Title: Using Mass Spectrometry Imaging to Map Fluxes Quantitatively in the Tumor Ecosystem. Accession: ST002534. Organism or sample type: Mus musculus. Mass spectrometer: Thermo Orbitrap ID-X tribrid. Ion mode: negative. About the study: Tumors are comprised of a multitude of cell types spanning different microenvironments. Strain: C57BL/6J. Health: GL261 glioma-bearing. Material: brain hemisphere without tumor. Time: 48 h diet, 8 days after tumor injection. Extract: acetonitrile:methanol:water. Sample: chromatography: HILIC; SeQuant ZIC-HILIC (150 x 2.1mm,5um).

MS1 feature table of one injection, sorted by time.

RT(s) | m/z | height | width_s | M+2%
300 | 97.041 | 1.6e3 | 72 | -
302 | 784.152 | 1.4e4 | 11 | 13
302 | 179.056 | 1.4e4 | 11 | -
302 | 99.926 | 8.3e3 | 21 | -
302 | 391.571 | 7.0e3 | 11 | -
302 | 242.080 | 6.4e3 | 10 | -
302 | 173.045 | 2.0e3 | 13 | -
302 | 313.950 | 1.9e3 | 10 | -
302 | 305.045 | 1.8e3 | 27 | -
304 | 91.021 | 2.5e4 | 25 | -
304 | 129.018 | 1.1e4 | 17 | -
304 | 154.945 | 1.1e4 | 27 | -
304 | 254.012 | 1.0e4 | 8 | -
304 | 147.028 | 7.8e3 | 19 | -
304 | 116.927 | 4.9e3 | 13 | -
304 | 96.977 | 4.6e3 | 25 | -
304 | 93.001 | 4.2e3 | 30 | -
304 | 194.903 | 3.5e3 | 11 | -
304 | 112.984 | 3.3e3 | 11 | -
304 | 255.229 | 2.9e3 | 17 | -
304 | 307.067 | 2.9e3 | 11 | -
304 | 75.962 | 2.9e3 | 10 | -
304 | 396.865 | 2.7e3 | 17 | -
304 | 128.034 | 2.0e3 | 31 | -
306 | 114.055 | 1.1e4 | 13 | -
306 | 245.038 | 8.4e3 | 10 | -
306 | 78.958 | 6.6e3 | 6 | -
306 | 88.040 | 6.5e3 | 29 | -
306 | 95.979 | 5.9e3 | 31 | -
306 | 117.019 | 5.6e3 | 19 | -
306 | 100.986 | 5.3e3 | 10 | -
306 | 209.067 | 3.2e3 | 10 | -
306 | 144.975 | 2.8e3 | 13 | -
306 | 209.027 | 2.2e3 | 30 | -
306 | 372.971 | 1.6e3 | 15 | -
308 | 195.051 | 2.0e4 | 8 | -
308 | 240.052 | 1.6e4 | 10 | -
308 | 267.025 | 7.7e3 | 11 | -
308 | 496.987 | 5.7e3 | 11 | -
308 | 419.008 | 5.1e3 | 13 | -
308 | 98.025 | 4.5e3 | 10 | -
308 | 191.067 | 4.1e3 | 13 | -
308 | 93.019 | 3.9e3 | 44 | -
308 | 437.071 | 3.9e3 | 11 | -
308 | 176.929 | 3.3e3 | 17 | -
308 | 152.996 | 2.9e3 | 10 | -
308 | 426.994 | 2.9e3 | 11 | -
308 | 101.061 | 2.8e3 | 17 | -
308 | 74.025 | 2.6e3 | 21 | -
308 | 586.095 | 2.2e3 | 10 | -
308 | 289.007 | 1.7e3 | 8 | -
310 | 95.980 | 3.0e4 | 11 | -
310 | 87.009 | 1.6e4 | 48 | -
310 | 96.970 | 1.4e4 | 8 | -
310 | 166.975 | 1.2e4 | 8 | -
310 | 71.014 | 6.8e3 | 15 | -
310 | 173.496 | 5.2e3 | 25 | -
310 | 87.004 | 3.4e3 | 49 | -
310 | 159.030 | 3.0e3 | 11 | -
310 | 102.020 | 2.8e3 | 25 | -
310 | 273.121 | 2.6e3 | 11 | -
310 | 142.051 | 2.4e3 | 70 | -
310 | 111.020 | 2.2e3 | 11 | -
310 | 143.916 | 1.8e3 | 28 | -
310 | 232.094 | 1.6e3 | 17 | -
312 | 304.067 | 6.9e3 | 11 | -
312 | 92.022 | 6.4e3 | 11 | -
312 | 276.979 | 5.8e3 | 11 | -
312 | 131.046 | 5.6e3 | 11 | -
312 | 117.929 | 3.6e3 | 15 | -
312 | 482.094 | 1.8e3 | 8 | -
314 | 96.970 | 1.9e4 | 9 | -
314 | 165.040 | 7.2e3 | 11 | -
314 | 171.030 | 5.1e3 | 6 | -
314 | 75.009 | 5.0e3 | 27 | -
314 | 282.078 | 4.9e3 | 9 | -
314 | 354.956 | 3.4e3 | 9 | -
314 | 283.082 | 2.0e3 | 8 | -
314 | 93.973 | 1.8e3 | 19 | -
314 | 258.968 | 1.6e3 | 8 | -
315 | 209.030 | 3.0e4 | 61 | -
315 | 180.066 | 1.6e4 | 8 | -
315 | 168.078 | 8.1e3 | 6 | -
315 | 121.029 | 4.0e3 | 24 | -
315 | 148.033 | 2.8e3 | 9 | -
315 | 154.018 | 1.5e3 | 8 | -
317 | 95.980 | 3.1e4 | 44 | -
317 | 87.009 | 2.2e4 | 9 | -
317 | 173.009 | 8.1e3 | 35 | -
317 | 176.028 | 7.4e3 | 9 | -
317 | 155.947 | 6.2e3 | 17 | -
317 | 78.967 | 5.3e3 | 28 | -
317 | 100.986 | 5.3e3 | 9 | -
317 | 181.069 | 4.3e3 | 7 | -
317 | 113.024 | 2.5e3 | 17 | -
317 | 143.035 | 2.2e3 | 19 | -
317 | 361.007 | 1.9e3 | 9 | -
317 | 160.949 | 1.6e3 | 28 | -
317 | 127.040 | 1.5e3 | 15 | -
319 | 154.945 | 8.0e3 | 9 | -
319 | 187.109 | 5.8e3 | 7 | -
319 | 179.056 | 5.7e3 | 9 | -
319 | 242.052 | 3.7e3 | 9 | -
319 | 145.014 | 3.3e3 | 19 | -
319 | 256.050 | 2.8e3 | 15 | -
319 | 144.975 | 2.8e3 | 13 | -
319 | 237.062 | 2.4e3 | 13 | -
319 | 234.923 | 2.1e3 | 19 | -
319 | 321.049 | 2.0e3 | 9 | -
319 | 211.083 | 2.0e3 | 7 | -
319 | 245.151 | 1.5e3 | 9 | -
321 | 202.048 | 2.7e4 | 11 | -
321 | 341.171 | 1.8e4 | 9 | -
321 | 206.103 | 1.1e4 | 11 | -
321 | 130.931 | 7.8e3 | 11 | -
321 | 222.095 | 7.7e3 | 7 | -
321 | 134.047 | 7.5e3 | 25 | -
321 | 354.031 | 7.2e3 | 7 | -
321 | 94.979 | 6.6e3 | 7 | -
321 | 211.001 | 4.9e3 | 13 | -
321 | 390.098 | 3.6e3 | 11 | -
321 | 185.007 | 3.5e3 | 11 | -
321 | 169.098 | 2.9e3 | 11 | -
321 | 80.975 | 2.5e3 | 50 | -
321 | 141.017 | 2.2e3 | 11 | -
321 | 103.004 | 1.9e3 | 19 | -
321 | 391.154 | 1.8e3 | 9 | -
321 | 482.064 | 1.7e3 | 7 | -
321 | 363.153 | 1.5e3 | 7 | -
323 | 78.959 | 2.4e4 | 22 | -
323 | 73.029 | 8.9e3 | 11 | -
323 | 119.050 | 6.0e3 | 11 | -
323 | 163.040 | 5.7e3 | 11 | -
323 | 146.082 | 5.5e3 | 11 | -
323 | 93.035 | 4.6e3 | 15 | -
323 | 220.119 | 4.4e3 | 13 | -
323 | 333.049 | 3.6e3 | 11 | -
323 | 91.040 | 3.3e3 | 40 | -
323 | 160.098 | 3.2e3 | 11 | -
323 | 262.129 | 3.0e3 | 9 | -
323 | 107.050 | 1.4e3 | 18 | -
325 | 157.036 | 8.6e3 | 11 | -
325 | 348.087 | 3.5e3 | 16 | -
325 | 159.077 | 1.6e3 | 11 | -
325 | 113.036 | 1.5e3 | 32 | -
327 | 115.003 | 3.2e4 | 18 | -
327 | 308.093 | 2.1e4 | 11 | -
327 | 290.088 | 1.3e4 | 9 | -
327 | 87.008 | 1.0e4 | 9 | -
327 | 347.103 | 6.9e3 | 15 | -
327 | 107.934 | 5.2e3 | 28 | -
327 | 100.986 | 5.1e3 | 13 | -
327 | 130.087 | 4.5e3 | 58 | -
327 | 99.045 | 2.7e3 | 18 | -
327 | 84.009 | 1.6e3 | 63 | -
328 | 130.931 | 1.0e4 | 18 | -
328 | 617.206 | 8.3e3 | 9 | -
328 | 512.162 | 6.9e3 | 9 | -
328 | 506.113 | 4.9e3 | 7 | -
328 | 341.073 | 4.8e3 | 7 | -
328 | 93.019 | 4.2e3 | 9 | -
328 | 158.119 | 3.9e3 | 9 | -
328 | 294.029 | 2.9e3 | 16 | -
328 | 170.046 | 2.5e3 | 9 | -
328 | 135.045 | 2.2e3 | 9 | -
328 | 144.103 | 2.2e3 | 9 | -
328 | 169.098 | 2.2e3 | 7 | -
328 | 89.941 | 2.1e3 | 21 | -
328 | 341.108 | 1.6e3 | 7 | -
330 | 115.002 | 1.0e4 | 7 | -
330 | 483.124 | 7.1e3 | 11 | -
330 | 189.004 | 6.8e3 | 16 | -
330 | 102.020 | 4.7e3 | 16 | -
330 | 320.092 | 4.4e3 | 11 | -
330 | 492.117 | 3.8e3 | 9 | -
330 | 496.168 | 2.4e3 | 7 | -
330 | 510.184 | 2.3e3 | 7 | -
330 | 82.030 | 1.5e3 | 83 | -
332 | 125.900 | 1.5e4 | 22 | -
332 | 71.014 | 1.3e4 | 9 | -
332 | 134.865 | 1.2e4 | 16 | -
332 | 77.970 | 9.1e3 | 25 | -
332 | 157.123 | 7.7e3 | 35 | -
332 | 132.929 | 6.6e3 | 14 | -
332 | 230.067 | 6.1e3 | 11 | -
332 | 375.037 | 5.1e3 | 14 | -
332 | 485.132 | 5.0e3 | 12 | -
332 | 506.115 | 3.7e3 | 9 | -
332 | 470.061 | 3.0e3 | 14 | -
332 | 205.832 | 3.0e3 | 14 | -
332 | 216.830 | 1.9e3 | 18 | -
332 | 159.066 | 1.9e3 | 42 | -
332 | 78.974 | 1.6e3 | 25 | -
334 | 175.018 | 3.1e4 | 7 | 26
334 | 350.049 | 2.3e4 | 14 | -
334 | 125.900 | 1.1e4 | 54 | -
334 | 393.014 | 8.3e3 | 12 | -
334 | 92.022 | 7.5e3 | 11 | -
334 | 190.036 | 6.7e3 | 16 | -
334 | 375.003 | 6.2e3 | 11 | -
